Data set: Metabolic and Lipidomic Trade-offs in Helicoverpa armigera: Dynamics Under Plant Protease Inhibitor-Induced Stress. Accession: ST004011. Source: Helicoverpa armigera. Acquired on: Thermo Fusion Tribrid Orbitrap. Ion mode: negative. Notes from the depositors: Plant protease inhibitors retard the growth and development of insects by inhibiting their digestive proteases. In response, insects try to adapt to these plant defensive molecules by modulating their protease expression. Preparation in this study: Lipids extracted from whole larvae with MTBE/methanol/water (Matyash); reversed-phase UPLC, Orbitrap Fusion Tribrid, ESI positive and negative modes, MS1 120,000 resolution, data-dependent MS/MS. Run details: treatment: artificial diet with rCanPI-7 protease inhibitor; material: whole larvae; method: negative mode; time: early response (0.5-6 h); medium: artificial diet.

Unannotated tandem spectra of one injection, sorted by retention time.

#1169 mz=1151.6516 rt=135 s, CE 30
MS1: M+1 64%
112.9854:100 121.0779:4 157.0141:3 279.2331:36 405.3786:4 405.4408:5 501.1951:4 504.3081:19 667.8188:4 749.5189:4 899.7799:4 912.8229:5

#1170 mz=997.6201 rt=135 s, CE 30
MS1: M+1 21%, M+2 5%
152.9955:5 214.0485:4 279.2328:100 280.2361:83 281.2391:24 433.2345:3 476.2779:11 477.2813:13 478.2854:8

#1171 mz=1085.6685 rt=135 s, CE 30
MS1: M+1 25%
242.0803:3 279.2328:100 280.2362:74 281.2393:18 504.3096:28 505.3128:39 506.3152:22

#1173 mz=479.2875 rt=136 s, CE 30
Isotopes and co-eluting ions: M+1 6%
152.9957:6 171.0062:4 279.2328:31 280.2362:100 281.2391:55 282.2419:76

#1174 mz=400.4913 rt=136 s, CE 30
99.1066:82 108.0106:92 211.8973:91 313.1210:100 368.1913:90 382.9815:99 398.0301:90

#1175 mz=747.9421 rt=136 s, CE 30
258.7510:31 259.0846:33 279.2339:100 408.7583:47 434.0619:40

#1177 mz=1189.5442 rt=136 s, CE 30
186.8428:83 197.2400:84 298.8892:83 376.1034:95 386.9650:100 403.1741:83 407.2244:99 422.3325:97 935.9208:83 993.8410:83 1122.2435:94

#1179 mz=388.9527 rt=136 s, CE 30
130.9448:95 149.1430:94 194.1066:85 195.9380:100 205.2120:90 271.8524:83 275.7898:83 285.1059:91 363.0616:89

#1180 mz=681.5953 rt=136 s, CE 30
83.1062:21 161.1912:20 252.0220:21 253.2647:23 279.2330:100 322.9907:20 381.4301:22 408.3695:20 466.0278:24 562.8169:20 584.7653:20 601.4805:21

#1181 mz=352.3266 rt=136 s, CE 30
124.9853:23 148.8090:26 148.8185:67 148.8276:100 148.8393:95 148.8490:73 148.8587:33 188.8465:26 289.6812:31

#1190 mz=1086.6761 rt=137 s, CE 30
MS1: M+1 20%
101.9188:3 118.0453:3 178.8744:4 242.0801:4 279.2329:100 280.2362:98 281.2394:41 282.2423:8 378.4233:3 384.1021:4 393.9894:3 486.3616:3 504.3099:23 505.3126:41 505.3469:4 506.3155:35 506.3468:3 507.3193:12 521.4891:3 869.0499:4 869.1413:4

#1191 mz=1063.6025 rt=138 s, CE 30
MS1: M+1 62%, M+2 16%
279.2328:100 476.2781:43

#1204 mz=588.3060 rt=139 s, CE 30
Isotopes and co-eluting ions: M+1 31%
279.2328:100 476.2780:6

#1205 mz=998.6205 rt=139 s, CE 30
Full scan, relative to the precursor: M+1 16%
152.9951:6 214.0482:4 279.2328:84 280.2363:100 281.2393:44 282.2426:11 476.2798:6 477.2818:14 478.2872:16 479.2926:10

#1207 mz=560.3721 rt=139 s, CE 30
279.2328:100 476.2772:6

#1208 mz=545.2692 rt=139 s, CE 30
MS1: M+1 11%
214.0482:4 279.2328:36 280.2362:100 477.2823:8

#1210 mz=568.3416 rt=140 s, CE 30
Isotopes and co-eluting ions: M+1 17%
83.8710:3 100.8556:4 139.8698:3 185.1272:3 231.8349:3 243.0325:3 243.0852:3 244.0848:4 250.8147:4 268.3096:3 279.2330:45 280.2363:65 281.2126:3 281.2392:100 282.2419:52 283.2451:27 292.9898:3 391.3835:3 420.2261:3 482.1288:3 506.3148:5 508.3200:15

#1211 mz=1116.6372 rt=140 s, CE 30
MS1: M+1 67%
138.8397:4 152.9955:44 168.0965:3 203.1609:3 223.0005:8 241.0123:20 265.9811:3 281.2487:22 315.0490:20 318.6946:3 335.7487:4 389.9591:4 434.8037:4 576.5251:4 585.8197:3 597.3043:100 748.5825:4

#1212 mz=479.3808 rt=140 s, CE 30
78.9588:4 152.9955:11 171.0062:8 279.2329:30 280.2362:100 281.2392:57 282.2419:74 405.2607:3

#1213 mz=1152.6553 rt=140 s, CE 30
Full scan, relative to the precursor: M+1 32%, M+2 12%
86.0815:10 112.9854:100 148.8090:13 148.8196:22 148.8297:47 148.8406:32 148.8513:18 148.8612:11 231.9312:12 279.2329:37 344.1022:11 410.4052:12 934.7711:12 1006.8262:12

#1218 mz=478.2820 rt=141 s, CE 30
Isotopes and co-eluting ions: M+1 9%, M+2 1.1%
152.9956:6 171.0062:4 279.2330:53 280.2364:53 281.2391:100

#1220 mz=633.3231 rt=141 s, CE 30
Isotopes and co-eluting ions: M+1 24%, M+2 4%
112.9854:100 113.9888:8 279.2326:7 280.2363:5

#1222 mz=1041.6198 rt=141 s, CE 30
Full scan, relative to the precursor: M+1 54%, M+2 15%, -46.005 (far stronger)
78.9589:4 152.9956:100 171.0061:6 435.2515:77 522.2830:24

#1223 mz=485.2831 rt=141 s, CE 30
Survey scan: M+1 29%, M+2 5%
485.2000:1 485.2824:100 485.3656:1

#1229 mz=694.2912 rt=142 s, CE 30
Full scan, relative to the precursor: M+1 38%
146.9608:39 148.8112:5 148.8214:8 148.8335:13 148.8436:10 148.8529:5 148.8948:3 174.9559:100 658.9497:4

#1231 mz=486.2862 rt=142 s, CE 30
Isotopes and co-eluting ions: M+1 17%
486.2031:1 486.2857:100 486.3689:1

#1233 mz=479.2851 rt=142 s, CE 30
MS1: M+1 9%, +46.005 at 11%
78.9588:4 152.9956:15 171.0062:12 279.2328:30 280.2362:100 281.2391:60 282.2417:74 405.2617:6

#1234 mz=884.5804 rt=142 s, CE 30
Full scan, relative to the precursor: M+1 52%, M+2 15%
279.2328:100 476.2778:12

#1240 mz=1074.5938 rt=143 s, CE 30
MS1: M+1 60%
78.0816:5 98.0876:6 152.9954:37 223.0021:9 241.0118:7 279.2332:15 280.2369:11 281.2495:22 315.0495:20 406.7256:7 504.3093:9 505.3154:10 597.3046:100 1000.6013:8

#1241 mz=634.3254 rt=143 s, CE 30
112.9854:100 113.9886:10 114.9895:16 159.7984:8 279.2327:25 282.8710:9 355.2970:8 409.1363:11 434.0758:9 466.9882:8 485.2819:23 530.6115:9

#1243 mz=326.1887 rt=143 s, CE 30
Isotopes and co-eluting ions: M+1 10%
79.9945:2 88.4498:2 173.4844:20 173.4936:6 211.4146:2 326.1874:100

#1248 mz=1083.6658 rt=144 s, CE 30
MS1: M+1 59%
279.2328:100 504.3094:47

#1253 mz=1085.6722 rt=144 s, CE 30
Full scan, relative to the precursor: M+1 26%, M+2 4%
242.0798:3 279.2327:100 280.2361:70 281.2387:17 504.3094:27 505.3128:36 506.3150:21

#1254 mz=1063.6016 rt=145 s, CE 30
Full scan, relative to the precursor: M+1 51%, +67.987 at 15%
279.2328:100 476.2779:48 544.2646:5

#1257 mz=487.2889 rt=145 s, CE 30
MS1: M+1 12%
173.4848:1 487.2887:100

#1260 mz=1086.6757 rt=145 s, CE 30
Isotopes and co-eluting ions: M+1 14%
86.9084:10 87.8613:11 199.8819:10 279.2327:86 280.2365:100 281.2393:53 502.8012:11 504.3094:17 505.3118:37 506.3145:27 507.3232:20

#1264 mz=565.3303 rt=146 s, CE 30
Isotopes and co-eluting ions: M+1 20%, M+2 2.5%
279.2337:54 280.2362:100 505.3133:15

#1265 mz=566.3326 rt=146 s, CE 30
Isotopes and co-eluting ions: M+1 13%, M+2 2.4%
242.0799:3 279.2330:84 280.2363:90 281.2391:100 506.3154:23

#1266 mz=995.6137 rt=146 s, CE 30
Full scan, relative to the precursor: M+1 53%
279.2328:100 476.2780:18

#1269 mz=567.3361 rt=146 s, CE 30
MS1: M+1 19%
100.9334:20 158.9753:11 279.2329:46 280.2362:100 281.2392:58 282.2418:45 505.3108:3 506.3138:3 507.3177:21

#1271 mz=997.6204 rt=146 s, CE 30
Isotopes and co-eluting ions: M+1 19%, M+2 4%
152.9957:5 214.0483:4 279.2328:100 280.2361:82 281.2390:27 476.2788:10 477.2813:15 478.2885:14

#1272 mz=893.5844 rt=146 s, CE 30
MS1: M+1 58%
485.2823:100

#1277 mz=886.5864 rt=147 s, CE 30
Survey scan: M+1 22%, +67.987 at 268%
148.8133:3 148.8230:4 148.8332:7 148.8433:4 214.0479:3 279.2328:96 280.2362:100 281.2389:32 476.2777:9 477.2817:15 478.2893:20

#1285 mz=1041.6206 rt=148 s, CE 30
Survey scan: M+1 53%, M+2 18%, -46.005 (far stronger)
78.9587:4 152.9956:100 171.0061:3 227.9265:3 265.9391:4 341.2796:3 398.7724:3 408.2232:4 435.2514:78 485.2837:5 522.2845:21

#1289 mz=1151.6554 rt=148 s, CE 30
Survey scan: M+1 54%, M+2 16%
112.9855:100 279.2327:31 347.3380:10 406.8184:13 504.3101:22 508.5034:10 622.3821:10 901.5590:10 1031.3292:11 1054.3336:13

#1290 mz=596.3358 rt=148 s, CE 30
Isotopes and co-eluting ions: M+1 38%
83.9300:3 96.9598:5 113.0330:3 143.9569:3 152.9956:32 155.0335:24 190.1083:4 220.1460:4 221.1543:13 223.0009:4 223.1513:4 241.0116:13 276.1604:7 279.2328:30 280.2364:26 315.0481:13 316.0511:8 318.9408:3 358.1777:6 362.1707:15 375.1797:56 431.9178:3 528.9246:3 538.0107:3 596.3343:100

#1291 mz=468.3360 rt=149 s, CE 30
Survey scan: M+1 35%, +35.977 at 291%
279.2327:100

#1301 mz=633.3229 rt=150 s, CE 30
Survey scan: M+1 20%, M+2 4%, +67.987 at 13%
112.9854:100 113.9885:9 280.2371:3 485.2822:5

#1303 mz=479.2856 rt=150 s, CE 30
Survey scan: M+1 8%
78.9588:6 152.9956:14 171.0061:10 196.0379:5 198.0421:4 279.2328:26 280.2361:100 281.2391:55 282.2418:75 405.2599:4

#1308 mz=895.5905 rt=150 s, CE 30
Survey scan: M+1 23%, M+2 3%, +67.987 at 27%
146.8856:3 185.2016:3 485.2821:44 486.2857:100 487.2888:73

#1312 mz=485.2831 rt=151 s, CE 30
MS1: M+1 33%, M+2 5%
485.2000:1 485.2173:1 485.2828:100 485.3660:1
